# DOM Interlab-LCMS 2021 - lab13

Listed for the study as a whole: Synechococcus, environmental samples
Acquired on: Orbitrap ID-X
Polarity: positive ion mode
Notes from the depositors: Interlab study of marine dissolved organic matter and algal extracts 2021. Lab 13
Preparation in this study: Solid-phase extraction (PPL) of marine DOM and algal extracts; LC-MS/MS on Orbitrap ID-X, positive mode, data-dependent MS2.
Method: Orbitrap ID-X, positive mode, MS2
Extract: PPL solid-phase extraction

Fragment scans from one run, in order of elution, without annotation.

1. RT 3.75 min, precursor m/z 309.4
[309.5,35]
[309.5,100]
[309.4,20]
[292.4,13]
[291.4,26]
[277.4,15]
[162.2,11]
[123.2,21]
[120.2,22]
[59.1,20]

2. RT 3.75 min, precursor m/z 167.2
[167.2,8]
[167.2,6]
[167.2,6]
[126.1,7]
[121.1,10]
[107.2,8]
[103.1,26]
[85.0,100]
[57.1,5]
[57.0,9]

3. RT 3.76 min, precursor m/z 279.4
[279.4,24]
[279.4,92]
[279.4,100]
[261.4,27]
[247.4,6]
[229.3,6]
[219.3,31]
[216.1,7]
[201.2,8]
[149.2,13]

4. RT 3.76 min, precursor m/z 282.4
[282.5,12]
[282.4,100]
[282.4,11]
[264.4,4]
[264.4,3]
[250.4,2]
[222.4,3]
[222.3,2]
[208.3,7]
[194.3,2]

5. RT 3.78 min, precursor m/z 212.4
[212.4,100]
[212.3,4]
[212.3,3]
[180.3,3]
[138.3,61]
[89.0,3]
[85.0,4]
[84.2,18]

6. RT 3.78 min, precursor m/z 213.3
[213.4,100]
[213.3,17]
[177.3,18]
[153.2,11]
[139.3,48]
[138.3,15]
[135.2,13]
[111.2,23]
[107.2,20]
[85.0,38]

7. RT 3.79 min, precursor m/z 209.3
[209.3,6]
[209.3,16]
[209.3,5]
[191.3,16]
[133.2,11]
[103.2,45]
[103.1,6]
[89.1,34]
[85.0,23]
[59.1,100]

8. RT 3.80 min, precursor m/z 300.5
[300.5,100]
[300.5,37]
[300.4,18]
[300.4,7]
[282.4,11]
[187.3,12]
[177.3,7]
[160.2,14]
[70.1,9]
[58.1,7]

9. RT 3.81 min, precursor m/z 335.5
[335.5,39]
[335.5,73]
[335.5,23]
[303.4,23]
[188.3,100]
[174.2,88]
[146.2,26]
[128.2,36]
[102.2,32]
[59.1,17]

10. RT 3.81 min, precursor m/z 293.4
[293.5,12]
[293.4,100]
[293.4,11]
[276.4,5]
[275.4,27]
[249.4,10]
[247.4,7]
[231.4,24]
[203.4,7]
[173.5,5]

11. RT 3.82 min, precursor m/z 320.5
[320.5,39]
[320.5,55]
[320.5,100]
[303.4,5]
[289.4,8]
[276.4,10]
[258.4,21]
[240.4,5]
[230.4,57]
[202.3,5]

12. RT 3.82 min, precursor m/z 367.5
[367.6,19]
[367.6,77]
[367.5,100]
[350.5,27]
[349.5,35]
[335.5,41]
[332.4,13]
[317.4,12]
[144.2,15]
[122.1,17]

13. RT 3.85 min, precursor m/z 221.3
[221.3,7]
[221.3,17]
[203.3,6]
[196.3,4]
[180.3,19]
[121.2,4]
[120.2,100]

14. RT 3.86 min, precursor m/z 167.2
[167.2,27]
[149.2,6]
[140.2,15]
[121.1,8]
[105.2,6]
[103.1,24]
[94.2,5]
[85.0,100]
[79.1,6]
[57.0,8]

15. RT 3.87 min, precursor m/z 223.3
[223.4,7]
[223.3,4]
[209.3,4]
[160.1,7]
[132.1,6]
[117.2,100]
[114.1,12]
[89.1,8]
[87.1,8]
[59.1,61]

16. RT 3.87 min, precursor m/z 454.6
[236.3,29]
[204.3,100]
[187.2,29]
[186.3,43]
[168.2,21]
[144.2,26]
[138.2,41]
[127.2,20]
[126.2,79]
[84.1,16]

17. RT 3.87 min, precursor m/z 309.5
[309.5,36]
[309.5,100]
[309.4,12]
[292.4,15]
[291.4,20]
[277.4,12]
[245.3,10]
[123.2,8]
[120.2,11]
[59.1,18]

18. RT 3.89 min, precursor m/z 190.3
[190.2,37]
[173.3,100]
[162.2,85]
[155.2,31]
[149.2,28]
[137.2,95]
[120.2,30]
[111.2,20]
[109.2,43]
[81.2,31]

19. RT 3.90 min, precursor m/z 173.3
[173.3,11]
[155.2,17]
[137.2,85]
[127.2,20]
[111.2,31]
[109.2,100]
[85.1,9]
[83.1,10]
[81.2,79]
[79.1,11]

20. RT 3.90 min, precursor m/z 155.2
[155.2,36]
[137.2,14]
[114.2,100]
[114.1,28]
[111.2,57]
[109.2,26]
[91.0,21]
[83.1,23]
[81.2,41]
[73.0,21]

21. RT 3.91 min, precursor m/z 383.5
[383.7,13]
[383.6,32]
[383.5,100]
[366.5,10]
[365.5,20]
[352.5,10]
[351.5,68]
[333.4,12]
[319.4,12]
[173.5,12]

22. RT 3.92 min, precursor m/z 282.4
[282.5,16]
[282.4,100]
[282.4,15]
[282.4,3]
[264.4,7]
[264.4,8]
[250.4,4]
[250.4,4]
[208.3,6]
[173.5,3]

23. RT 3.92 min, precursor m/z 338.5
[338.6,11]
[338.5,100]
[338.5,13]
[338.5,6]
[338.5,7]
[321.5,8]
[321.4,5]
[320.4,4]
[307.4,4]
[173.5,5]

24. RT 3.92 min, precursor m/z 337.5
[337.6,20]
[337.5,51]
[337.5,100]
[320.4,8]
[319.4,13]
[305.4,14]
[291.4,5]
[277.4,5]
[275.4,6]
[247.4,5]

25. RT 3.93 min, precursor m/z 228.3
[228.4,39]
[228.3,50]
[182.3,64]
[154.3,11]
[150.2,11]
[136.2,16]
[122.2,100]
[119.2,10]
[95.2,20]
[80.1,9]

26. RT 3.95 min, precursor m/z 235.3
[235.4,5]
[235.4,8]
[235.3,34]
[218.3,6]
[217.3,10]
[175.3,100]
[158.2,62]
[157.2,18]
[132.2,20]
[130.2,26]

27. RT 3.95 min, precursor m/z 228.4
[228.4,42]
[228.3,49]
[182.3,66]
[154.3,11]
[150.2,12]
[136.2,14]
[122.2,100]
[119.2,9]
[95.2,19]
[80.1,10]

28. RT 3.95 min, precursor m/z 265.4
[265.4,58]
[265.4,100]
[247.4,18]
[247.4,42]
[237.4,19]
[233.3,11]
[219.3,9]
[203.3,15]
[174.3,12]
[120.2,30]

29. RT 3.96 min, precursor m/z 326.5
[326.6,24]
[326.5,100]
[326.5,80]
[326.5,40]
[326.4,11]
[308.5,12]
[308.4,10]
[252.4,10]
[99.1,12]
[88.1,44]

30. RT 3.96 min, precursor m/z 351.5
[351.6,8]
[351.5,61]
[351.5,100]
[351.5,10]
[334.5,10]
[333.5,26]
[333.4,8]
[319.4,12]
[301.4,17]
[173.5,10]

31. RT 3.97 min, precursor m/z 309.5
[309.5,37]
[309.5,100]
[309.4,11]
[292.4,17]
[291.4,25]
[277.4,16]
[263.4,8]
[192.3,12]
[173.5,9]
[59.1,18]

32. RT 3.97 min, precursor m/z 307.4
[307.5,14]
[307.5,49]
[307.4,100]
[289.4,12]
[275.4,66]
[257.3,21]
[247.4,7]
[229.3,7]
[115.2,10]
[113.2,11]

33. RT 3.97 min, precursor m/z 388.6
[388.6,14]
[388.6,15]
[353.5,14]
[353.4,8]
[335.4,8]
[307.4,9]
[240.4,10]
[239.4,100]
[133.2,26]
[89.1,35]

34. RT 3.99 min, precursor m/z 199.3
[199.3,100]
[181.3,4]
[170.2,50]
[163.2,4]
[142.2,5]
[135.2,6]
[105.1,5]
[99.1,18]
[74.2,4]
[71.1,5]

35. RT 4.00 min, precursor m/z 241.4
[241.4,15]
[241.4,33]
[223.3,11]
[209.3,23]
[182.3,21]
[181.3,25]
[130.2,100]
[108.2,9]
[84.1,75]
[70.1,66]

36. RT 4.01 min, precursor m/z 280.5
[280.5,12]
[280.5,100]
[280.4,44]
[280.4,25]
[280.4,13]
[263.4,5]
[262.4,14]
[248.3,15]
[202.3,6]
[188.3,7]

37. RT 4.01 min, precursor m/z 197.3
[179.2,28]
[169.3,47]
[151.2,100]
[137.2,66]
[123.2,46]
[109.2,40]
[105.2,27]
[81.2,34]
[79.1,33]
[55.1,43]

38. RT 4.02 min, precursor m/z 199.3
[199.3,100]
[181.3,6]
[170.2,50]
[163.2,7]
[142.2,5]
[135.2,9]
[105.1,12]
[99.1,38]
[74.2,6]
[71.1,12]

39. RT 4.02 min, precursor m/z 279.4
[279.4,22]
[279.4,58]
[279.4,100]
[262.4,11]
[261.4,15]
[248.3,9]
[247.4,9]
[219.3,31]
[201.2,8]
[149.2,16]

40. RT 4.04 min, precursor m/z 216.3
[216.3,14]
[216.2,12]
[199.3,20]
[181.3,40]
[170.3,8]
[163.2,21]
[135.2,11]
[105.1,10]
[99.1,100]
[71.1,14]

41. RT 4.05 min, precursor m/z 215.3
[197.3,18]
[179.2,23]
[169.3,100]
[151.2,97]
[137.2,45]
[123.2,36]
[109.2,29]
[81.2,37]
[79.1,26]
[55.1,20]

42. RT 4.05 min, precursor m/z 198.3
[198.4,34]
[198.3,51]
[198.3,100]
[166.3,56]
[156.3,26]
[152.2,16]
[138.2,26]
[124.2,86]
[116.1,22]
[55.1,19]

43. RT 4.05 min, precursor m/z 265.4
[265.4,100]
[265.4,13]
[248.4,3]
[247.4,78]
[247.4,4]
[219.4,40]
[204.3,3]
[178.3,3]
[177.3,4]
[72.2,11]

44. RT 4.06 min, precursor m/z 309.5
[309.5,30]
[309.5,100]
[309.4,6]
[292.4,8]
[291.4,21]
[277.4,10]
[263.4,6]
[233.4,8]
[231.3,8]
[59.1,11]

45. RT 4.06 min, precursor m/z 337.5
[322.4,34]
[321.5,61]
[307.4,100]
[299.4,22]
[289.4,37]
[275.4,28]
[247.4,19]
[236.3,19]
[194.3,22]
[147.2,27]

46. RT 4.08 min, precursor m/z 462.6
[462.7,35]
[462.6,100]
[444.6,27]
[444.6,25]
[427.5,33]
[409.6,26]
[409.5,36]
[283.5,39]
[173.5,38]
[173.5,33]

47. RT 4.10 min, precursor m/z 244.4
[244.4,16]
[244.4,100]
[244.4,39]
[244.4,61]
[244.4,14]
[244.3,20]
[227.3,11]
[226.3,11]
[170.3,26]
[86.2,19]

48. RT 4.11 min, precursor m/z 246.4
[246.4,26]
[246.4,15]
[246.4,100]
[246.4,88]
[228.3,53]
[202.3,11]
[200.3,32]
[185.3,23]
[86.2,11]
[85.1,15]

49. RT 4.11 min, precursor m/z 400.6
[400.6,100]
[400.6,19]
[400.6,23]
[400.5,19]
[383.5,31]
[365.5,35]
[365.4,28]
[347.5,29]
[169.2,82]
[155.2,27]

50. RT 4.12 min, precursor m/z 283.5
[266.4,4]
[210.4,4]
[178.3,10]
[177.3,5]
[173.5,6]
[149.1,6]
[134.2,32]
[133.2,33]
[90.2,43]
[89.1,100]

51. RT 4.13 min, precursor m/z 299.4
[299.5,5]
[299.5,16]
[299.4,4]
[299.4,21]
[283.5,82]
[195.3,6]
[177.3,22]
[173.5,8]
[133.2,56]
[89.1,100]

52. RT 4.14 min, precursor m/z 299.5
[299.4,3]
[283.5,76]
[239.4,4]
[195.3,4]
[177.3,15]
[133.2,54]
[89.1,100]

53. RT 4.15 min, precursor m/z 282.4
[282.5,17]
[282.4,52]
[282.4,10]
[264.4,4]
[250.4,4]
[195.3,3]
[194.3,5]
[177.3,11]
[133.2,46]
[89.1,100]

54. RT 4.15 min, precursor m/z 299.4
[299.5,7]
[299.5,13]
[299.4,13]
[283.5,75]
[239.4,6]
[195.3,7]
[177.3,16]
[173.5,13]
[133.2,61]
[89.1,100]

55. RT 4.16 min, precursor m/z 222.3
[222.4,31]
[222.4,100]
[222.3,82]
[204.3,9]
[204.3,58]
[190.3,12]
[176.3,35]
[162.3,11]
[161.2,12]
[119.2,8]

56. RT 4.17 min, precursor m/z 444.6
[444.6,33]
[444.6,43]
[427.5,39]
[409.6,40]
[409.5,85]
[391.5,37]
[381.5,28]
[249.3,100]
[129.2,31]
[111.2,28]

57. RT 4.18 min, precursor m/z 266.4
[266.5,20]
[266.4,100]
[266.4,88]
[266.4,29]
[266.4,29]
[248.4,54]
[248.3,31]
[234.3,29]
[204.3,12]
[115.2,14]

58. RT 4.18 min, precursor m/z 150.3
[150.3,13]
[119.2,22]
[91.1,100]

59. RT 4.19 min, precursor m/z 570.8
[570.8,5]
[175.3,9]
[174.3,100]
[173.5,7]
[170.2,7]
[156.3,3]
[142.2,10]
[124.2,38]
[98.2,4]
[83.1,14]

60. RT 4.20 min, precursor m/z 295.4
[295.5,18]
[295.5,64]
[295.4,100]
[277.4,16]
[251.4,16]
[235.3,19]
[221.3,34]
[166.3,70]
[120.2,100]
[84.1,22]

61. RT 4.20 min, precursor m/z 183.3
[183.3,55]
[165.3,27]
[155.3,20]
[137.2,17]
[125.2,26]
[123.2,30]
[114.1,42]
[99.1,100]
[95.2,20]
[71.1,30]

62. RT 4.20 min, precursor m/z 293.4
[293.5,13]
[293.4,100]
[293.4,9]
[276.4,5]
[275.4,23]
[261.4,10]
[243.4,12]
[233.4,7]
[215.3,9]
[149.2,6]

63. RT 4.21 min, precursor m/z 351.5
[351.6,9]
[351.5,51]
[351.5,100]
[351.5,9]
[334.5,7]
[333.5,24]
[319.4,17]
[310.4,14]
[301.4,14]
[241.3,9]

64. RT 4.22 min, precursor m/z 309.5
[309.5,10]
[309.5,55]
[309.5,100]
[309.4,25]
[292.4,16]
[291.4,24]
[291.4,28]
[277.4,16]
[173.5,10]
[59.1,18]

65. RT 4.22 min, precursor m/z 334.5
[334.6,4]
[334.5,100]
[334.5,23]
[334.5,6]
[317.5,10]
[317.4,3]
[316.5,3]
[303.4,3]
[292.4,3]
[164.3,5]

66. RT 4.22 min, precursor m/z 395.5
[395.6,33]
[395.6,100]
[395.5,59]
[378.5,11]
[378.5,24]
[377.5,22]
[363.5,12]
[335.5,10]
[318.4,11]
[173.5,12]

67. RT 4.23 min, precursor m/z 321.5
[306.4,71]
[306.4,44]
[305.5,90]
[305.4,100]
[291.4,64]
[291.4,44]
[273.4,31]
[263.4,42]
[198.3,42]
[173.5,57]

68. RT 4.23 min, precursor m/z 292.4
[292.5,56]
[292.4,80]
[292.4,100]
[275.4,5]
[274.4,83]
[246.4,35]
[242.3,11]
[231.3,16]
[214.3,27]
[186.3,11]

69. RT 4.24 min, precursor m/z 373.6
[373.6,100]
[373.5,7]
[373.5,8]
[357.5,6]
[339.4,9]
[321.4,5]
[314.5,8]
[293.4,5]
[271.4,16]
[227.4,17]

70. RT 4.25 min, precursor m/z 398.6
[398.6,15]
[398.6,100]
[381.5,19]
[380.5,48]
[380.5,13]
[363.5,19]
[362.5,14]
[345.4,11]
[335.4,11]
[173.5,17]

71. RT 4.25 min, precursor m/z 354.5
[354.6,100]
[354.5,87]
[354.5,13]
[354.5,16]
[354.5,10]
[337.5,18]
[336.6,31]
[336.4,10]
[260.5,13]
[204.4,11]

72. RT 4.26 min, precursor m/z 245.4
[245.4,3]
[245.4,5]
[245.4,100]
[245.3,15]
[227.3,17]
[210.3,3]
[185.3,2]
[184.3,3]
[173.5,3]
[158.3,3]

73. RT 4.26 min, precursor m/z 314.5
[314.5,47]
[297.4,51]
[251.4,19]
[240.4,20]
[177.3,15]
[133.2,31]
[131.2,22]
[103.1,100]
[89.1,64]
[87.1,30]

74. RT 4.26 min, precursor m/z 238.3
[238.4,100]
[238.4,42]
[238.3,27]
[238.3,40]
[224.3,15]
[220.3,33]
[206.3,17]
[178.3,11]
[133.2,15]
[89.1,14]

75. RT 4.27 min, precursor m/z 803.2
[803.2,100]
[571.8,13]
[472.7,17]
[407.3,13]
[330.5,29]
[327.8,13]
[278.4,13]
[201.3,20]
[173.5,19]
[173.5,23]

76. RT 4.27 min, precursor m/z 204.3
[204.3,48]
[204.3,14]
[204.3,16]
[173.5,15]
[162.3,12]
[158.2,100]
[137.2,9]
[95.2,31]
[84.1,9]
[56.1,10]

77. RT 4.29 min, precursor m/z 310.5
[310.5,5]
[310.5,24]
[310.5,100]
[310.4,4]
[250.4,16]
[192.3,10]
[190.3,4]
[160.2,6]
[132.2,5]
[88.1,14]

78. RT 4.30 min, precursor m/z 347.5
[347.6,6]
[347.5,15]
[347.5,86]
[347.5,11]
[316.5,15]
[315.4,100]
[287.4,5]
[255.4,7]
[242.3,4]
[173.5,4]

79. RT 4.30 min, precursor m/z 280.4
[280.5,9]
[280.4,6]
[280.4,75]
[248.3,12]
[220.3,35]
[206.3,17]
[188.2,100]
[160.2,6]
[136.2,28]
[113.1,11]

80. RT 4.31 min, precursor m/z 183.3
[183.3,57]
[165.3,26]
[155.3,19]
[137.2,20]
[125.2,25]
[123.2,25]
[99.1,100]
[97.2,23]
[95.2,16]
[71.1,29]

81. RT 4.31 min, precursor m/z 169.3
[169.3,71]
[151.2,27]
[141.2,24]
[127.2,100]
[123.2,20]
[109.2,38]
[99.1,26]
[85.1,16]
[81.2,32]
[71.1,16]

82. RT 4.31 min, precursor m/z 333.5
[333.5,15]
[333.5,59]
[316.5,13]
[315.4,100]
[301.4,5]
[287.4,7]
[283.4,7]
[255.4,6]
[242.3,8]
[241.3,19]

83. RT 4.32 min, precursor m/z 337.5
[337.6,22]
[337.5,90]
[337.5,100]
[320.4,12]
[319.4,27]
[305.5,7]
[305.4,11]
[301.4,18]
[277.4,10]
[259.4,6]

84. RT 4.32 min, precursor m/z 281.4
[281.5,17]
[281.4,100]
[281.4,78]
[264.4,22]
[263.4,23]
[221.3,25]
[189.2,67]
[188.2,36]
[134.2,32]
[120.2,98]

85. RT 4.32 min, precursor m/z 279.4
[279.4,12]
[279.4,26]
[279.4,30]
[248.3,11]
[220.3,36]
[219.3,12]
[206.3,17]
[188.2,100]
[136.2,28]
[111.2,13]

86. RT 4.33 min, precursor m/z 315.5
[315.5,100]
[315.5,9]
[315.4,13]
[297.5,8]
[283.4,7]
[254.4,18]
[226.4,6]
[222.3,6]
[194.3,6]
[149.2,13]

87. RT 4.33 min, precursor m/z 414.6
[397.5,26]
[379.5,30]
[379.5,35]
[361.5,27]
[187.2,39]
[173.5,26]
[173.2,40]
[169.2,97]
[155.2,100]
[99.1,29]

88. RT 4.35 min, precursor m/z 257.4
[257.4,34]
[257.4,40]
[198.3,100]
[173.5,27]
[154.2,18]
[128.2,62]
[111.2,27]
[88.2,30]
[84.1,38]
[83.1,21]

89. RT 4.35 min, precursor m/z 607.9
[590.9,30]
[589.9,73]
[448.7,31]
[447.7,100]
[351.5,13]
[350.5,38]
[307.4,19]
[279.4,47]
[196.3,26]
[173.5,43]

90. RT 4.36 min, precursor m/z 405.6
[405.6,13]
[405.6,100]
[405.5,10]
[287.4,10]
[286.4,83]
[256.3,8]
[238.3,9]
[196.3,7]
[154.2,17]
[126.2,8]

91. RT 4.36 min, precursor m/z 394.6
[394.6,100]
[394.6,100]
[394.5,50]
[377.5,24]
[377.5,40]
[363.5,24]
[358.5,31]
[197.3,30]
[167.2,25]
[155.2,32]

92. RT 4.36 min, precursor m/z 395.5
[395.6,43]
[395.6,100]
[395.5,50]
[378.5,17]
[378.5,24]
[377.5,19]
[377.5,26]
[363.5,16]
[335.5,12]
[136.2,16]

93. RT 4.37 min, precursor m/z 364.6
[364.6,100]
[364.5,29]
[364.5,9]
[347.5,4]
[347.5,6]
[333.5,3]
[333.4,4]
[319.4,3]
[173.5,4]
[124.2,4]

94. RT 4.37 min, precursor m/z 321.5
[305.5,8]
[305.4,6]
[304.4,7]
[290.4,13]
[186.3,26]
[168.2,21]
[144.2,21]
[138.2,100]
[126.2,24]
[84.1,8]

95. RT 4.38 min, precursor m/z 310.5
[310.5,8]
[310.5,100]
[252.4,11]
[250.4,14]
[208.3,6]
[192.3,11]
[191.3,6]
[165.3,8]
[149.2,6]
[88.1,30]

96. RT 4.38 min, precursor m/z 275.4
[275.4,22]
[275.4,7]
[258.4,16]
[212.3,7]
[198.3,9]
[144.2,27]
[132.2,64]
[116.2,6]
[86.2,100]
[84.1,53]

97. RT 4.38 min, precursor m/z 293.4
[293.5,12]
[293.4,100]
[293.4,11]
[276.4,7]
[275.4,24]
[261.4,10]
[243.4,14]
[136.2,7]
[130.2,14]
[70.1,6]

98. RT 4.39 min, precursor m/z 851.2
[649.0,30]
[648.0,27]
[545.8,26]
[544.8,35]
[330.5,37]
[316.5,23]
[187.3,100]
[173.5,40]
[173.3,36]
[142.2,42]

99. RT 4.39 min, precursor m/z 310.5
[310.5,9]
[310.5,100]
[252.4,13]
[250.4,16]
[208.3,7]
[192.3,11]
[191.3,6]
[165.3,10]
[149.2,8]
[88.1,34]

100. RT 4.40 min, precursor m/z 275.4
[275.4,23]
[275.4,9]
[258.4,16]
[212.3,7]
[198.3,9]
[144.2,26]
[132.2,62]
[116.2,6]
[86.2,100]
[84.1,50]
